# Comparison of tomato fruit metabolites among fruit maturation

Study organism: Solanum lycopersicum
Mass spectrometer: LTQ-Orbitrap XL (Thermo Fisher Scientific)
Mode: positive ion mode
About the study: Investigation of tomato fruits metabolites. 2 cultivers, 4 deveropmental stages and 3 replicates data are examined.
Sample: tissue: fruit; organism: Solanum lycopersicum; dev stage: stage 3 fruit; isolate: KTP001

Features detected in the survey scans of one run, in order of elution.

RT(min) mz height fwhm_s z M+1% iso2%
49.46 130.526 4.4e4 17 - - -
49.53 578.475 3.9e4 8 - - -
49.59 199.298 6.4e4 21 - - -
49.59 327.116 5.3e4 28 - - -
49.69 327.126 4.6e4 23 - - -
49.69 417.240 3.8e4 28 - - -
49.69 578.351 3.6e4 23 - - -
49.72 199.300 6.6e4 19 - - -
49.87 327.122 4.9e4 44 - - -
49.87 578.241 3.8e4 19 - - -
49.87 578.268 3.6e4 15 - - -
49.91 296.258 5.2e4 17 - - -
49.97 327.113 5.1e4 19 - - -
50.03 269.247 5.5e4 25 - - -
50.13 578.179 3.4e4 34 - - -
50.16 254.102 7.5e4 1228 - - -
50.22 327.103 5.0e4 32 - - -
50.28 327.115 4.9e4 15 - - -
50.31 199.299 6.7e4 17 - - -
50.31 235.175 4.7e4 30 - - -
50.41 298.274 1.2e5 23 1 22 -
50.41 132.004 8.2e4 1332 - - -
50.41 302.196 4.0e4 19 - - -
50.47 578.370 3.8e4 21 - - -
50.50 578.213 3.8e4 9 - - -
50.54 235.184 8.1e4 26 - - -
50.54 280.263 6.5e4 21 - - -
50.60 327.111 5.3e4 19 - - -
50.66 578.311 3.4e4 21 - - -
50.72 577.997 3.4e4 27 - - -
50.75 235.176 6.1e4 28 - - -
50.75 327.116 5.5e4 15 - - -
50.82 194.081 1.3e5 2146 - - -
50.82 327.112 4.6e4 13 - - -
50.85 578.095 4.5e4 19 - - -
50.88 124.039 3.8e4 34 - - -
50.91 199.303 4.9e4 15 - - -
50.94 279.159 6.8e4 61 1 17 -
50.94 327.101 4.3e4 11 - - -
50.94 578.040 3.5e4 15 - - -
